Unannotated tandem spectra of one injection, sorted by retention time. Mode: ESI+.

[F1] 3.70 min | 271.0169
**> 30 %** 115.054	145.029	153.018	117.031
**5–30 %** 139.055	121.029	127.053	155.049	101.037	116.057	150.049	119.050	131.048	128.063	151.053	141.075	168.059	109.028	152.060	140.061	118.043	113.029
**≤ 5 %** 126.047	103.050	112.864	102.045	154.024	146.031

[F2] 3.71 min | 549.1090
**> 30 %** 271.061
**5–30 %** 153.018	272.065
**≤ 5 %** 119.050

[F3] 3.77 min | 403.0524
**> 30 %** 153.018	271.061	119.050
**5–30 %** 145.029	121.027	272.065	154.022	163.037	141.070
**≤ 5 %** 243.067	115.052	120.052	229.049	225.054	197.056	169.066	111.005	187.040	155.047

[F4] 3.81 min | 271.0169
**> 30 %** 115.052	153.018	145.026	117.034	119.047	127.053	139.055	128.061
**5–30 %** 141.067	101.037	121.027	103.050	116.057	155.047	126.045	105.072	168.059	140.063	152.065	150.044	118.041	102.045	131.053	146.028	111.007	113.040	129.060	144.060

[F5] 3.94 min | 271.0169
**> 30 %** 115.052	153.018	145.029	117.031	139.053
**5–30 %** 121.027	131.048	128.058	116.057	141.067	119.052	152.060	155.049	140.058	151.058	127.055	168.056	139.157	170.062	101.035	126.052	114.049	125.034	150.044	103.054	113.038	111.041	187.040

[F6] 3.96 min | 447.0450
**> 30 %** 271.061	153.018
**5–30 %** 119.050	272.065	145.029
**≤ 5 %** 121.027	163.039	243.067	154.022

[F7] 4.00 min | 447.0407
**> 30 %** 271.061	153.018
**5–30 %** 119.050	272.069	121.027	145.029
**≤ 5 %** 163.037	154.022	243.061	197.056	229.053	187.962	225.060

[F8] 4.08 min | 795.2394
**> 30 %** 139.041	163.039	259.172
**5–30 %** 283.061	259.067	269.047	135.043	123.043	299.056	245.043	205.051	151.040	287.057	271.064	179.033	421.090	301.072	255.068	177.165	140.044	109.101	343.194	445.196	313.176	241.053	260.171	273.082	107.084

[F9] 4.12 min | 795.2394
**> 30 %** 139.038	163.042	259.169	259.060	283.064
**5–30 %** 269.047	123.043	135.043	271.064	245.043	151.043	421.094	287.057	299.052	177.162	301.069	445.205	205.048	273.079	255.065	241.053	179.030	203.031	189.057	109.099	284.063	140.046	343.186

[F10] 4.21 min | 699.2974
**> 30 %** 537.306
**5–30 %** 538.307	347.097	365.106
**≤ 5 %** 185.045	259.080	203.052	539.309	343.994	421.140	366.104

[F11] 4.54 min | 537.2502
**> 30 %** 119.063	219.003	163.039	176.135	136.931	104.107	151.040	161.063	109.105	135.112	105.066	246.085	107.089	265.068	357.102	123.043	192.037	129.016	260.075	131.083
**5–30 %** 117.040	118.043	165.073	121.105	147.046	335.865	467.081	111.005

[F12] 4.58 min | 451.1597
**> 30 %** 131.083	105.068	135.041	207.964	123.047	216.958	121.103	129.074	133.068	247.093	255.019	143.084	106.062	224.984	163.039	119.085	300.040	159.116	187.956	115.050	217.963	355.001	117.067	116.064	199.005	142.077	161.055	273.069

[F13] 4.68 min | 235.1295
**> 30 %** 132.903	115.057	105.068	103.054	116.057	120.950	128.061
**5–30 %** 117.071	150.912	134.887	104.961	129.065	133.898	104.055	122.950	231.026	119.088	141.062	138.959	134.035	140.960	165.073	107.057	126.041	108.090	130.903	186.852	152.070

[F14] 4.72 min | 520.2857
**> 30 %** 124.998	104.105	184.075
**5–30 %** 166.063
**≤ 5 %** 185.075

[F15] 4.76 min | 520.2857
**> 30 %** 125.000	104.105	184.075
**5–30 %** 166.063
**≤ 5 %** 185.078	126.004

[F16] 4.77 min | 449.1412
**> 30 %** 187.950	239.974	271.064	153.018	188.953	287.064	217.963	272.065	189.975	119.090	216.958	113.975	161.052	105.070	117.034	300.054	135.036	118.041	176.953	228.159	128.063
**5–30 %** 131.961	129.074	120.083	224.012	143.084	313.079	103.043

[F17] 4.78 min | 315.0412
**> 30 %** 167.037	127.053	272.069	243.064	123.006	173.061	217.048	200.048	271.064	115.052	201.057	145.063	155.049	131.048	117.071
**5–30 %** 187.045	183.043	111.043	229.049	128.061	228.041	107.048	257.046	103.056	124.009	159.046	105.032	184.052

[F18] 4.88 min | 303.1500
**> 30 %** 115.052	170.100	183.110	155.082	105.064	128.065	104.110	202.076	123.047	127.053	285.040	133.066	103.052	111.890	117.018	141.067	169.100
**5–30 %** 132.903	129.067	124.014	153.068	107.082	185.011	106.066	153.968	150.914	156.083	109.013

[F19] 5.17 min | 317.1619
**> 30 %** 127.049	115.050	152.060	124.993	127.864	105.074	128.061	133.066	106.976	130.076	141.067	155.049	231.039	131.973
**5–30 %** 174.074	273.062	121.029	188.046	142.075	175.004	189.049	151.050	104.062	134.975	162.966	153.071	103.056	132.900

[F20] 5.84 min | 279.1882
**> 30 %** 128.063	133.021	152.068	132.900	171.037	117.067	153.068	115.057	105.068	107.002	129.072	183.041	170.030	154.077	141.067
**5–30 %** 201.051	133.902	139.082	150.907	205.095	168.909	197.022	119.083	103.052	145.016	173.047	152.912	116.055

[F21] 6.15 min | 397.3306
**> 30 %** 105.068	119.085
**5–30 %** 107.084	117.071	129.067	109.097	133.103	131.083	147.116	145.098	149.020	144.092	143.077	161.130	106.075	121.099	120.090	135.120	159.113	130.078	104.055	128.063	103.054	115.057
**≤ 5 %** 216.831	173.134	134.101	116.060

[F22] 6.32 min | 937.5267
**> 30 %** 681.349	659.361
**5–30 %** 519.296	682.348	497.309	405.139	775.535	660.365	347.094	776.533	520.299
**≤ 5 %** 365.106	683.347	498.317	243.087	313.271	185.042	127.039	335.258

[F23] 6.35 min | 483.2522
**> 30 %** 125.946	110.951	126.949	109.987	119.081	156.973	114.943	179.000	112.990	113.953	131.086	109.103	122.968	124.123	161.021	155.013	142.964	361.188	105.072	148.990	308.365	102.962	115.054	125.007	165.073	136.993	123.961	258.044

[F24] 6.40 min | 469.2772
**> 30 %** 155.019	187.043	143.020	279.215	276.171	115.024	303.213	139.021	121.011	301.207	277.202	118.998	256.944
**5–30 %** 414.224	109.013	127.021	191.094	125.004	130.064	167.024	157.037	145.024	101.004	113.010	280.225	148.108	117.025	105.072

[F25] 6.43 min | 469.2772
**> 30 %** 155.016	187.034	143.018	301.172	109.013	139.021	303.210	115.022	136.027	157.066	126.001	105.068
**5–30 %** 127.023	123.022	101.008	113.012	304.083	281.219	279.219	116.903	137.007	141.065	313.169	114.008	167.026	119.003	188.043	121.065

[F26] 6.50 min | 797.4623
**> 30 %** 519.296
**5–30 %** 520.299	243.087	335.258	121.101	107.084	127.037
**≤ 5 %** 101.022	109.101	185.042	135.117	119.085	105.070	133.101	131.083	203.052	521.302

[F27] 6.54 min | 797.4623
**> 30 %** 519.296
**5–30 %** 520.294	243.087	521.307	335.258	121.099	107.084	127.037	109.099	101.022
**≤ 5 %** 135.117	185.042	105.068	119.085	133.103	131.086	203.055	149.133	145.098	261.225	147.116

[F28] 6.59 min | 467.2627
**> 30 %** 187.034
**5–30 %** 121.018	172.037	126.986	291.201	163.042	133.101	119.014	122.970	188.046	146.987	276.086	275.179	105.068	135.043	169.103	109.094	111.987	358.049
**≤ 5 %** 313.097	117.071	156.902	118.063	125.995	131.086	354.092	124.988	180.036

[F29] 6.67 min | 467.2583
**> 30 %** 187.037	131.079	107.044	153.013	133.087	115.061	203.078	303.017
**5–30 %** 170.989	160.044	135.043	135.979	144.057	123.043	128.961	121.063	132.896	163.034	176.964	188.037	420.108	151.002	119.092	141.065	143.089	117.067	149.095	169.103

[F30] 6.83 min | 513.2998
**> 30 %** 249.036	251.046	355.206	241.892	305.090
**5–30 %** 261.162	121.067	143.084	122.972	172.117	140.015	259.894	249.977	207.826	250.848	278.805	139.031	137.067	160.119	105.066	187.029	131.093	497.090	138.061	159.028	225.057	163.037	117.073

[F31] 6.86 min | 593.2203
**> 30 %** 460.227	445.205	461.228	446.207	431.188	447.218	433.238	505.219	432.191	533.254
**5–30 %** 434.235	417.207	459.218	419.223	462.235	448.218	473.234	418.210	506.222	403.193	405.209	474.232	534.251	404.200	477.222	491.241	420.225	449.224

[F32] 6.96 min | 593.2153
**> 30 %** 461.232	460.231	445.200	446.202	431.188	433.238	447.223	505.215	417.202	432.199	533.258
**5–30 %** 459.218	462.235	434.243	473.230	419.223	418.210	448.218	491.236	506.227	489.252	403.189	477.248	405.209	534.256	474.245	519.240	472.394

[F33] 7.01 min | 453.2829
**> 30 %** 106.062	130.062	188.152	218.948	105.068	163.037	210.991
**5–30 %** 275.756	109.064	143.045	308.760	192.028	123.040	198.890	141.067	116.945	135.046	117.067	121.063	187.043	164.965	145.029	107.089	192.959	327.800	144.089	119.092	161.065

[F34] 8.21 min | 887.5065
**> 30 %** 531.243	609.270	549.251	503.244	591.261	559.236	515.247	550.258	521.251	610.271
**5–30 %** 532.248	504.249	485.233	475.217	592.271	560.242	473.225	476.221	459.218	548.254	477.226	487.245	516.251	608.266	533.244	536.244	460.231	575.262

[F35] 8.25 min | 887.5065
**> 30 %** 531.243	609.275	549.251	503.244	591.261	559.236	515.247
**5–30 %** 521.256	532.248	550.254	485.237	610.276	504.254	592.271	475.217	560.233	548.245	477.231	476.217	459.222	516.246	608.271	473.234	522.256	420.233	486.216	577.251	536.239

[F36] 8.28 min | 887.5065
**> 30 %** 531.238	591.261	549.251	503.248	559.236	609.270
**5–30 %** 515.247	532.243	521.256	550.254	485.233	610.276	475.213	592.261	504.245	560.233	548.249	476.221	516.251	477.226	486.225	608.271	459.222	420.229	522.260	577.241	533.240	487.245

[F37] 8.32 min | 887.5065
**> 30 %** 531.238	591.261	609.270	559.236	503.244	549.251
**5–30 %** 515.247	532.243	485.233	550.254	521.256	592.266	504.249	475.213	560.233	610.276	548.245	516.246	486.234	476.221	477.226	459.222	522.256	608.261	533.244	541.225
**≤ 5 %** 420.229	536.244

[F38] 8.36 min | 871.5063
**> 30 %** 533.254	593.277
**5–30 %** 534.261	594.279	592.266	459.218	460.222
**≤ 5 %** 461.232	595.282	535.264	519.240

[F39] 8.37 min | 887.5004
**> 30 %** 531.238	591.256	503.244	559.236	549.251	609.270
**5–30 %** 532.239	515.243	485.228	550.254	521.251	560.238	592.261	475.217	504.254	610.271	476.217	516.251	486.211	548.240	477.217	459.218	608.256	522.251
**≤ 5 %** 541.225	533.235	536.244	420.221

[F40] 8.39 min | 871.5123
**> 30 %** 533.254	593.277
**5–30 %** 534.256	594.279	592.266	459.218	460.222
**≤ 5 %** 461.232	595.282	535.259

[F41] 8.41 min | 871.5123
**> 30 %** 533.254	593.277
**5–30 %** 534.256	594.279	592.271	459.218	460.222
**≤ 5 %** 461.232	595.282	535.259

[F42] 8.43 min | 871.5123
**> 30 %** 533.254	593.277
**5–30 %** 534.256	594.279	592.271	459.218	460.222
**≤ 5 %** 461.232	595.282	535.259

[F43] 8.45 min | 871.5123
**> 30 %** 533.254	593.277
**5–30 %** 534.256	594.279	592.271	459.218	460.222
**≤ 5 %** 461.232	595.282	535.264	519.240

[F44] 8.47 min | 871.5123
**> 30 %** 533.254	593.277
**5–30 %** 534.256	594.279	592.271	459.218	460.222
**≤ 5 %** 461.232	535.264	595.282	519.240

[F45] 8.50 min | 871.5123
**> 30 %** 533.254	593.277
**5–30 %** 534.256	594.279	592.271	459.218	460.222
**≤ 5 %** 461.232	535.264	595.282	519.240

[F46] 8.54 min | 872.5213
**> 30 %** 533.254	593.277	534.256
**5–30 %** 594.279	592.271	459.218	460.227	461.232
**≤ 5 %** 535.264	595.282	519.240

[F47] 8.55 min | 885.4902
**> 30 %** 547.234
**5–30 %** 548.235	607.252	579.258	519.240	608.261	606.244	549.246	475.208	531.234
**≤ 5 %** 580.263	473.199	474.196	609.265	591.261	503.244	520.247	559.226

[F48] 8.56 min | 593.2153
**> 30 %** 445.205	460.227	461.237	446.207	431.188	447.214	433.238	459.213	432.195	533.254	505.228	417.211
**5–30 %** 419.219	434.243	462.230	418.219	448.223	473.239	403.193	506.231	534.261	405.209	477.226	404.200	474.245	420.229	430.185	402.191

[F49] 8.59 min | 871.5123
**> 30 %** 533.254	593.277	534.256
**5–30 %** 594.279	592.271	459.218	460.227	461.232
**≤ 5 %** 535.264	595.282	519.240

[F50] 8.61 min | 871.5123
**> 30 %** 533.254	593.277
**5–30 %** 534.256	594.279	592.271	459.218	460.222
**≤ 5 %** 461.232	535.264	595.282	519.240

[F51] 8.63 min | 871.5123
**> 30 %** 533.254	593.277	534.256
**5–30 %** 594.279	592.271	459.218	460.227	461.232
**≤ 5 %** 535.264	595.282	519.240

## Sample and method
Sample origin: Tasmannia piperita
Instrument: Xevo G2 XS Tof
Preparation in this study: Plant extract analysed by UPLC-QTOF (Xevo G2 XS) in data-dependent acquisition mode.
Material: plant extract
Project: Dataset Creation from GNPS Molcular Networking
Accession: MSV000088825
